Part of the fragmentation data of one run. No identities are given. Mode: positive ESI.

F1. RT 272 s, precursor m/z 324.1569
m/z;相対強度
105.0336;100
106.0325;13
131.0211;14
202.1219;23
223.0744;14
226.1141;12
259.9419;13
280.1493;13
281.2318;12
285.1104;14
299.9134;13
302.0846;13
304.0737;12
306.1558;14

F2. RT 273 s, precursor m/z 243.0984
m/z;相対強度
97.9895;7
119.0836;6
131.0491;15
151.0010;7
159.0399;14
162.1349;7
189.0555;46
190.0599;7
197.0103;8
200.0461;8
200.9476;12
217.0831;10
229.0856;7
243.0999;100

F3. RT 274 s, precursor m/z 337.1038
m/z;相対強度
142.0761;10
220.0859;17
221.0803;10
235.0642;11
258.1085;14
259.0651;14
282.0938;24
283.0373;9
285.1029;10
291.0955;15
312.9292;13
330.9085;11
335.2206;11
337.1067;100

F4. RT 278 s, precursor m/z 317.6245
m/z;相対強度
89.0223;15
97.9909;17
208.0930;17
229.1015;23
230.0869;14
238.1045;40
239.0914;15
243.0955;43
252.1001;52
265.0929;15
269.1074;16
283.0999;100
294.1053;16
295.1106;30

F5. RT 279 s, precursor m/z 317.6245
m/z;相対強度
213.0850;13
215.0941;11
216.1090;20
225.0870;12
229.0968;27
230.0872;11
234.0886;22
238.1042;37
243.0966;42
252.0981;34
261.1024;13
283.1002;100
295.1096;20
306.1159;12

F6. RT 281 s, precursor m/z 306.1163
m/z;相対強度
139.0526;14
180.0897;29
181.0668;15
184.0565;13
215.0652;20
228.0830;14
230.0997;13
252.1033;13
259.0980;100
260.0963;26
263.1451;12
267.0591;14
283.0990;19
293.0847;18

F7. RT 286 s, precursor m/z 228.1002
m/z;相対強度
147.0421;20
159.0436;9
175.0381;100
186.0612;4
187.0408;5
189.0558;4
193.0912;4
195.0810;5
198.0508;6
201.0535;5
210.0861;9
211.0712;4
214.0689;5
228.1021;59

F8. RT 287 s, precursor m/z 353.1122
m/z;相対強度
257.0601;4
281.0526;4
283.0577;2
295.0727;9
298.0580;19
299.0654;2
306.0611;3
306.1639;3
307.1599;3
321.0850;3
323.0663;16
325.1188;4
338.0908;5
353.1125;100

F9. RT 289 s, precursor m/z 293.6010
m/z;相対強度
132.0949;14
141.0681;13
145.0656;15
165.0206;13
165.0748;14
208.0917;14
219.1364;21
238.0806;17
260.0980;18
268.0977;14
273.0896;37
282.0923;100
284.7798;15
291.0938;15

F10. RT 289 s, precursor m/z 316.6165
m/z;相対強度
149.0603;5
161.0577;5
207.0766;4
229.0962;6
259.0859;4
260.0953;4
269.1081;7
273.0866;17
282.0928;100
283.0968;6
291.0956;11
294.1023;19

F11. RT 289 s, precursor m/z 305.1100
m/z;相対強度
117.0705;14
134.0598;15
175.0904;14
182.0334;16
195.0657;17
208.0926;13
259.0925;14
263.0376;15
271.0786;14
273.0886;25
275.1123;20
282.0913;100
294.1017;21
303.0900;18

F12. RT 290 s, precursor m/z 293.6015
m/z;相対強度
135.0826;11
174.0352;13
178.0408;11
206.0587;11
211.0907;13
219.1401;17
220.1254;11
231.0634;16
237.0878;12
245.0902;12
280.9078;17
282.0927;100
283.0930;17
285.2710;14

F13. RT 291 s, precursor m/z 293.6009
m/z;相対強度
107.0839;16
159.0313;13
169.0696;17
193.0913;13
205.0677;13
213.0509;17
215.0835;32
222.1492;17
230.0872;15
251.0687;13
255.1579;13
281.1084;14
282.0908;100
292.1006;19

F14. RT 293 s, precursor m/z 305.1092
m/z;相対強度
121.0297;10
129.0370;9
142.0435;8
189.0408;9
210.0536;8
245.0666;8
259.0869;27
272.0354;13
282.0904;57
285.0956;15
287.0735;16
288.0818;78
289.0864;18
303.1061;100

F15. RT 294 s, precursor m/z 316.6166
m/z;相対強度
95.0118;16
149.0574;80
161.0735;12
205.0650;14
210.0930;13
229.0928;22
231.0652;14
231.1343;14
255.1582;12
272.1123;14
273.0923;17
282.0901;100
291.0969;16
307.9872;17

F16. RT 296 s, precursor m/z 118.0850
m/z;相対強度
107.5061;9
118.0849;100

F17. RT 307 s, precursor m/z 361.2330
m/z;相対強度
81.0267;21
95.0840;21
125.0565;36
234.0884;14
259.1336;13
259.1650;100
260.1656;35
272.9178;14
294.9169;15
295.0619;18
319.9537;15
323.2325;16
350.8980;14
361.2326;75

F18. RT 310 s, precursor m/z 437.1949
m/z;相対強度
95.0478;8
243.1329;7
313.1797;7
331.1295;8
359.1674;7
363.1884;7
365.2051;8
377.1443;12
378.1446;7
391.1931;12
396.8786;10
414.8879;9
419.1857;13
437.1965;100

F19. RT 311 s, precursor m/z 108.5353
m/z;相対強度
77.9969;95
87.0035;74
95.0136;57
96.0061;100

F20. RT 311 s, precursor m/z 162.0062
m/z;相対強度
105.0704;92
120.0837;100
138.0208;36
145.1006;47

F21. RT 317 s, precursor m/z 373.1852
m/z;相対強度
111.0424;21
129.0542;10
169.0824;17
187.0740;8
187.0930;31
235.1391;6
243.1003;6
245.1315;6
267.7990;6
323.2025;6
327.1628;11
343.4230;7
354.8869;10
373.1868;100

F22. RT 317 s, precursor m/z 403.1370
m/z;相対強度
112.0799;11
160.9926;9
241.0831;15
294.0699;14
316.6763;13
327.0826;18
329.0620;12
337.1057;13
356.1653;10
373.0922;59
374.0204;15
396.0790;12
401.1184;12
403.1413;100

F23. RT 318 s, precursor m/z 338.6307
m/z;相対強度
98.9745;54
116.9822;22
131.0810;13
134.9941;13
153.0052;20
158.0084;43
176.0247;31
215.1111;14
216.1138;16
220.0868;13
234.0882;65
243.0953;29
273.1102;34
337.1038;100

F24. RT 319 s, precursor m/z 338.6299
m/z;相対強度
98.9737;38
116.9859;23
134.9920;18
140.0021;24
153.0051;18
158.0108;21
176.0237;36
216.1064;15
223.1127;14
234.0927;34
243.0922;33
252.0982;18
316.1183;14
337.1040;100

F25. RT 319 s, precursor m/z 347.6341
m/z;相対強度
115.0749;68
117.0702;66
119.0831;61
149.0107;80
149.0778;61
217.0147;71
256.1141;73
261.0955;93
261.1632;76
263.1403;83
273.1065;78
295.1249;66
302.8645;63
311.0918;100

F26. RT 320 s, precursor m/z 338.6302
m/z;相対強度
98.9682;14
116.9871;19
134.9944;14
152.9993;11
158.0120;28
175.1108;13
204.0933;17
205.0982;12
234.0942;21
239.0856;15
244.0886;16
304.1100;15
318.1320;12
337.1008;100

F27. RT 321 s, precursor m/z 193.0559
m/z;相対強度
76.8743;15
114.9693;16
115.0507;30
151.0416;14
152.0198;14
155.0567;23
161.0314;15
169.0645;13
169.9834;19
170.0398;88
179.0472;54
184.0515;16
186.9324;15
193.0583;100

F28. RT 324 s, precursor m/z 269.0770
m/z;相対強度
141.0673;50
185.0563;62
213.0544;45
214.0514;40
217.0041;29
229.0826;72
231.0755;31
249.0470;29
251.0667;100
257.0767;48
258.0803;52
259.0744;45
266.0704;98
269.0804;75

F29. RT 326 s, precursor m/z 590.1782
m/z;相対強度
229.0857;15
257.0659;15
266.0684;40
275.0740;36
285.0409;6
303.0546;12
321.0621;6
362.0977;8
371.1050;100
372.1068;11
380.1088;33
476.1388;72
477.1425;23
496.6522;5

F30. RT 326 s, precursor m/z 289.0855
m/z;相対強度
185.0591;4
213.0558;4
229.0832;21
251.0673;10
257.0637;14
266.0689;54
269.0755;5
275.0736;100
276.0766;6
278.0788;5

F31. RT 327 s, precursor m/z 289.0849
m/z;相対強度
175.0369;8
211.0743;8
229.0843;26
230.0889;5
248.0567;4
251.0648;13
257.0632;30
266.0687;82
267.0698;4
269.0768;6
275.0729;100
276.0764;6
285.0436;5
287.0837;5

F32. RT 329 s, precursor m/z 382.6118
m/z;相対強度
161.0382;5
175.0383;8
211.0741;8
229.0854;14
248.0602;8
257.0646;25
266.0694;58
275.0743;30
303.0519;16
321.0599;5
362.0979;16
371.1032;100
372.1047;5
380.1073;34

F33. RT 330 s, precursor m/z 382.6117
m/z;相対強度
170.0405;6
175.0394;5
229.0843;18
248.0595;6
257.0634;39
266.0694;100
275.0742;40
285.0414;7
303.0551;21
321.0655;9
362.0992;17
371.1042;98
372.1103;8
380.1073;43

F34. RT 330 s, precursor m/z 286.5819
m/z;相対強度
155.0865;5
170.0364;6
175.0348;13
187.0379;9
211.0742;9
213.0521;5
229.0825;26
257.0639;30
266.0699;85
266.2812;5
271.2420;5
273.0714;5
275.0738;100
285.0467;5

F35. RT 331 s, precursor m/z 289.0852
m/z;相対強度
170.0425;4
211.0756;5
229.0827;17
230.0925;5
248.0562;5
251.0663;14
257.0661;17
266.0699;78
268.0661;5
275.0760;100
276.0660;4

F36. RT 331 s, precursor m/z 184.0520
m/z;相対強度
113.9609;10
138.0182;11
152.0449;12
153.0277;11
156.0294;12
156.1376;9
159.9667;31
160.9924;9
161.0351;83
168.0530;15
170.0402;100
179.0461;50
182.0520;23
184.0481;28

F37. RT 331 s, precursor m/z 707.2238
m/z;相対強度
229.0836;6
251.0668;100
252.0714;15
266.0685;6
269.0777;41
371.1052;7
380.1079;6
476.1386;25
477.1452;4
479.1479;27
480.1454;8

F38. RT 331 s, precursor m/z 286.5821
m/z;相対強度
133.0376;10
157.0683;10
213.0461;9
223.2304;12
229.0843;38
234.0143;9
239.0550;11
250.0581;10
257.0614;35
266.0666;76
274.0680;9
275.0721;100
278.0872;9
285.0384;10

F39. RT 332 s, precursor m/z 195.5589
m/z;相対強度
133.0408;10
142.0491;9
149.0337;6
152.0287;33
157.0609;9
161.0340;79
167.0353;6
170.0400;100
173.0426;9
179.0475;44
179.1366;6
182.0511;28
191.0571;12
193.0575;82

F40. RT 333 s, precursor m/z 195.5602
m/z;相対強度
128.0607;8
147.0377;8
152.0298;16
161.0355;66
161.1949;7
170.0414;100
171.0438;6
173.0454;21
174.9696;15
179.0442;65
182.0474;10
184.0534;14
191.0546;8
193.0544;33

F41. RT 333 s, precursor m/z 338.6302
m/z;相対強度
98.9729;19
116.9850;9
134.9954;13
147.1216;11
158.0109;27
169.0889;8
175.9817;13
176.0236;18
179.0970;11
221.0334;8
256.0836;10
261.0609;9
315.1071;15
337.1033;100

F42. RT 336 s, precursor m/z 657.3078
m/z;相対強度
227.0892;3
245.1360;9
267.1166;8
337.1387;3
400.2692;2
413.1310;2
413.1784;13
424.8806;3
453.1743;3
453.2082;9
455.2206;4
478.3903;3
589.9927;2
657.3080;100

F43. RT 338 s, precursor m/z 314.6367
m/z;相対強度
149.0622;9
169.0979;8
206.0801;32
215.0800;16
218.1128;23
226.1122;10
228.0895;7
231.1030;10
240.1098;100
245.1338;7
249.1108;43
262.1016;30
271.1103;29
283.1159;9

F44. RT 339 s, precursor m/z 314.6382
m/z;相対強度
149.0570;12
206.0766;27
215.0790;14
217.1064;8
218.1137;11
219.0826;12
231.1011;11
239.1008;7
240.1094;100
248.1024;9
249.1134;54
261.1208;7
262.1060;10
271.1093;16

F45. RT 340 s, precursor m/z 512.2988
m/z;相対強度
229.0930;16
251.0759;25
270.0766;15
281.0748;43
299.0922;21
317.0827;15
319.9118;19
328.9485;16
360.2382;23
388.0452;17
395.2069;17
406.0900;15
417.1159;17
512.3009;100

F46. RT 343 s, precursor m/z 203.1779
m/z;相対強度
81.0725;13
109.0978;8
110.1040;8
119.0842;10
123.1136;7
143.9967;8
161.0321;7
170.8882;7
175.1485;12
179.0884;9
181.0407;10
192.0367;17
193.0642;13
203.1743;100

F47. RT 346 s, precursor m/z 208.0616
m/z;相対強度
125.9843;13
142.0779;12
143.9960;14
146.0308;9
159.0812;8
163.0486;8
185.0460;94
194.0503;100
198.0650;9
199.0638;17
200.0453;15
205.1152;8
206.0579;12
208.0619;76

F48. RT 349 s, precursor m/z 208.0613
m/z;相対強度
84.9557;16
153.0672;10
158.0261;9
170.0206;19
176.0383;22
182.2248;8
185.0456;100
186.0623;9
187.0383;9
193.0224;11
194.0516;50
197.0508;17
200.0458;16
208.0589;47

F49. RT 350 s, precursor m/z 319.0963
m/z;相対強度
219.1726;19
229.0492;9
243.0657;5
259.0937;18
260.0941;4
281.0746;18
290.0608;5
296.0821;27
299.0902;7
305.0850;100
306.0894;12

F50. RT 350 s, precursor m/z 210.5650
m/z;相対強度
141.0205;6
157.0935;6
176.0439;11
182.0786;6
182.0937;6
185.0476;100
186.0498;13
192.9218;6
194.0522;78
197.0551;42
199.0564;16
202.1004;6
206.0637;16
208.0613;82

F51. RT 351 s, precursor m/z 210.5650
m/z;相対強度
143.0765;14
145.0169;12
158.9774;11
167.0383;9
173.0246;9
180.0812;10
185.0452;100
187.9895;9
194.0515;84
194.0964;11
197.0554;30
199.2461;27
208.0619;64
209.0394;10

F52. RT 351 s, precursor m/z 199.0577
m/z;相対強度
129.0490;10
144.0547;10
148.0813;11
156.9597;16
158.9688;10
163.0327;11
174.9440;19
174.9727;100
176.0436;13
176.9740;36
184.0350;14
185.0442;30
192.9805;23
194.0524;25

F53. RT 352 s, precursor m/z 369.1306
m/z;相対強度
164.1505;6
192.1072;5
211.9661;5
247.1066;6
252.1192;6
267.0027;5
267.0620;18
285.0701;16
327.1684;5
354.8914;6
356.1133;10
363.0957;7
367.2631;5
369.1329;100

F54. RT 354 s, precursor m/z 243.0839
m/z;相対強度
85.0857;19
97.9909;18
115.9987;21
131.9713;24
134.0176;20
175.0389;100
176.0455;15
181.0153;15
184.0500;21
187.0324;21
189.0524;70
201.0464;15
217.0814;25
227.0711;52

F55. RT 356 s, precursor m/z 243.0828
m/z;相対強度
85.0662;20
97.9914;24
113.9589;20
115.0553;15
151.0381;14
175.0355;100
185.0566;28
187.0388;18
190.0562;17
199.0763;20
201.0550;15
227.0667;39
230.0791;14
232.0704;17

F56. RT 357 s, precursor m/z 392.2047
m/z;相対強度
227.0693;20
229.0832;27
245.0832;23
257.0666;12
275.0671;12
301.0331;12
302.8889;13
318.0934;12
328.4035;11
329.1364;27
340.1021;21
347.1505;22
365.1526;18
392.2080;100

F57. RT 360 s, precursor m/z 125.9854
m/z;相対強度
84.9582;100
102.9501;11
102.9668;21
120.9702;6
125.9858;10

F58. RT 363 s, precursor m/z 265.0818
m/z;相対強度
130.9980;6
142.0262;7
153.1273;8
156.0236;7
174.8943;7
212.9290;7
222.0929;7
227.0763;7
236.0842;7
239.9415;7
241.9958;7
244.1019;8
257.0194;7
265.0856;100

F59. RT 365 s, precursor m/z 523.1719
m/z;相対強度
265.0820;100
266.0829;13
281.0767;18
299.0879;5

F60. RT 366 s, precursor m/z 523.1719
m/z;相対強度
265.0821;100
266.0859;16
281.0779;23
282.0786;4
299.0868;8

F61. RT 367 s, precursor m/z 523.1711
m/z;相対強度
259.0952;11
260.0992;9
265.0818;100
266.0861;14
281.0781;18
296.0864;4
299.0872;5
333.0653;4
401.1149;9
416.1205;9
521.6558;4

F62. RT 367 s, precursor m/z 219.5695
m/z;相対強度
133.0982;38
161.0625;38
176.0384;100
184.9971;38
185.0438;77
187.0364;40
190.0495;55
198.9541;38
199.0650;38
201.0475;38
207.0008;39
207.0478;68
208.0632;61
218.0487;39

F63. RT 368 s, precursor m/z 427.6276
m/z;相対強度
189.0548;5
205.0473;5
229.0483;5
259.0948;28
278.0724;8
287.0766;16
296.0797;51
305.0853;10
333.0643;21
379.0699;5
407.1127;15
416.1199;100
417.1213;11
425.1233;30

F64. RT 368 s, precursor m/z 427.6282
m/z;相対強度
217.0502;12
259.0952;24
287.0758;31
296.0796;70
305.0840;24
315.0540;10
333.0641;20
334.0742;10
380.0760;6
407.1133;15
416.1197;100
416.2883;6
417.1201;10
425.1252;40

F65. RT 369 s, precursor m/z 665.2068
m/z;相対強度
259.0963;23
278.0764;9
287.0746;24
296.0783;32
305.0822;10
315.0554;7
333.0652;12
407.1228;16
416.1227;43
425.1273;17
536.1608;100
536.6630;47
537.1625;13
537.6674;8

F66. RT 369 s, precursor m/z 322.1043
m/z;相対強度
281.0777;100
282.0797;13
299.0886;33
300.0908;5
306.0830;7

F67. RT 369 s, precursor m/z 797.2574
m/z;相対強度
281.0773;100
282.0817;17
299.0879;28
300.0927;4
539.1677;44
540.1691;13

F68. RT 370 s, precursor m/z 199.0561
m/z;相対強度
84.9610;12
116.9822;14
158.0031;17
158.0316;13
167.0356;38
174.9710;100
176.0413;48
176.9759;28
177.0396;18
181.9849;15
184.0260;11
185.0470;51
192.9861;27
194.9879;13

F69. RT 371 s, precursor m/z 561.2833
m/z;相対強度
81.0201;7
141.0393;7
163.1513;11
243.1709;37
259.0937;23
281.0715;8
303.1919;100
304.1569;7
304.1961;13
395.4869;10
424.7702;9
434.8176;7
493.1967;7
558.4626;7

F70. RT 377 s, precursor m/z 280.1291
m/z;相対強度
107.0831;51
202.9437;94
210.0284;51
218.9230;55
219.9287;49
220.9277;49
227.0714;61
233.1497;51
234.9243;59
239.9410;100
247.9955;47
259.0762;49
274.9405;45
278.1744;55

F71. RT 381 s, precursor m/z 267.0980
m/z;相対強度
97.9932;11
152.9483;9
165.0971;7
170.0407;12
178.0489;15
184.0365;13
205.0480;10
212.9161;8
221.9272;14
235.0043;9
238.9221;14
257.0800;8
264.9087;9
267.1004;100

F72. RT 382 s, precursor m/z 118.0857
m/z;相対強度
106.9962;10
118.0860;100

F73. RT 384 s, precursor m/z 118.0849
m/z;相対強度
96.9927;13
118.0848;100

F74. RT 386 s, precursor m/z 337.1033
m/z;相対強度
103.0771;8
163.0298;8
180.0577;8
240.0336;9
247.1199;11
277.0613;13
279.0282;8
281.9472;9
284.2066;10
294.9158;10
299.8779;11
308.9024;8
318.8767;10
337.1042;100

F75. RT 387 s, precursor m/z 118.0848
m/z;相対強度
76.9289;6
118.0855;100

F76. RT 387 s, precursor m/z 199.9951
m/z;相対強度
107.9738;12
134.9370;11
139.0739;15
158.0019;21
158.9660;26
168.9622;11
175.9615;13
176.0396;27
176.9676;24
185.0470;15
186.0491;26
188.0686;20
194.0443;15
199.9952;100

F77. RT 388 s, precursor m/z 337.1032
m/z;相対強度
137.0271;9
147.0040;8
173.9851;9
262.1431;9
286.9281;11
296.2039;10
306.1071;9
308.9002;11
314.3114;9
316.1185;9
316.9500;8
326.9373;10
335.2608;8
337.1046;100

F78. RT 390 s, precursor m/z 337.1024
m/z;相対強度
240.9396;10
260.0595;10
260.9134;8
280.0585;8
287.1911;8
290.8954;9
294.8950;9
294.9151;13
306.0929;9
310.8654;9
312.9231;13
314.9257;8
316.8684;8
337.1039;100

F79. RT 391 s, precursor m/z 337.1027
m/z;相対強度
94.0704;6
125.9874;5
135.0581;7
161.1354;6
177.0477;11
201.0851;7
228.0560;5
237.2626;6
239.9348;6
295.9155;5
313.0939;6
327.3129;5
328.9299;6
337.1030;100

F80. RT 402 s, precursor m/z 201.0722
m/z;相対強度
119.0895;14
148.9778;17
155.9714;17
158.9605;13
168.0442;29
176.9739;100
178.0560;43
178.1672;24
181.9886;18
190.2241;17
194.9882;76
198.0020;19

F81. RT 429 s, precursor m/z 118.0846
m/z;相対強度
108.0156;8
118.0845;100

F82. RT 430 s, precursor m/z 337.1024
m/z;相対強度
208.0610;10
216.9500;8
218.9409;7
252.9085;12
275.8977;7
276.8397;7
297.8961;8
299.9061;8
307.8851;8
308.9109;15
318.8929;7
321.8757;8
330.9296;8
337.0992;100

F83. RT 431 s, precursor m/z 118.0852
m/z;相対強度
97.0060;5
118.0858;100

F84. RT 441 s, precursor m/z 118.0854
m/z;相対強度
117.9615;4
118.0844;100
118.1249;13

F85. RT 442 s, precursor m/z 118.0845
m/z;相対強度
100.1101;5
105.5076;8
118.0844;100

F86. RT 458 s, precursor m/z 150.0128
m/z;相対強度
110.0679;13
122.0077;14
128.0264;10
132.0057;36
136.9917;16
145.9749;5
146.0402;12
150.0128;100

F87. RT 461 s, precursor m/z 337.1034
m/z;相対強度
119.0848;8
140.9737;10
230.0958;17
265.1255;7
294.8394;8
299.8428;13
308.9060;8
312.9258;7
313.0742;13
316.0848;12
316.9937;8
322.9591;12
326.0152;12
337.1042;100

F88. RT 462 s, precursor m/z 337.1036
m/z;相対強度
124.0812;7
166.9758;8
178.0624;6
220.0241;7
257.9920;7
269.0455;10
281.7105;7
296.3201;7
304.9857;7
309.9217;8
310.8711;8
314.1870;8
335.1412;10
337.1025;100

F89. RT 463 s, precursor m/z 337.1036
m/z;相対強度
125.9619;9
145.0942;7
163.0271;6
184.0234;8
229.0780;15
248.9948;6
254.0489;6
267.0571;7
296.8857;6
309.8954;6
317.6909;6
320.8752;6
327.9092;9
337.1035;100

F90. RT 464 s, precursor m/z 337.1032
m/z;相対強度
98.9844;51
134.0586;47
136.9762;96
203.0525;100
278.9291;51
290.9280;55
294.9271;60
310.9240;49
315.9128;53
318.2126;53
318.8951;62
318.9398;83
326.8557;51
335.1275;94

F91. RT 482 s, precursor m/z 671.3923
m/z;相対強度
81.0306;9
125.0566;13
163.1466;6
243.1706;19
244.1734;8
345.2390;85
346.2427;44
347.2469;5
349.1403;100
350.1435;15
485.1836;6

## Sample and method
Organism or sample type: Citrus sinensis
Instrument: maXis 4G
Preparation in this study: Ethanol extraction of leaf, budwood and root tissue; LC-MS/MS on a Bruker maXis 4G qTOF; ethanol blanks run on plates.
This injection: extract: ethanol; disease rating: 5; setting: orchard grove; material: Roots; strain: Valencia scion; genotype: rootstock Swingle
Title: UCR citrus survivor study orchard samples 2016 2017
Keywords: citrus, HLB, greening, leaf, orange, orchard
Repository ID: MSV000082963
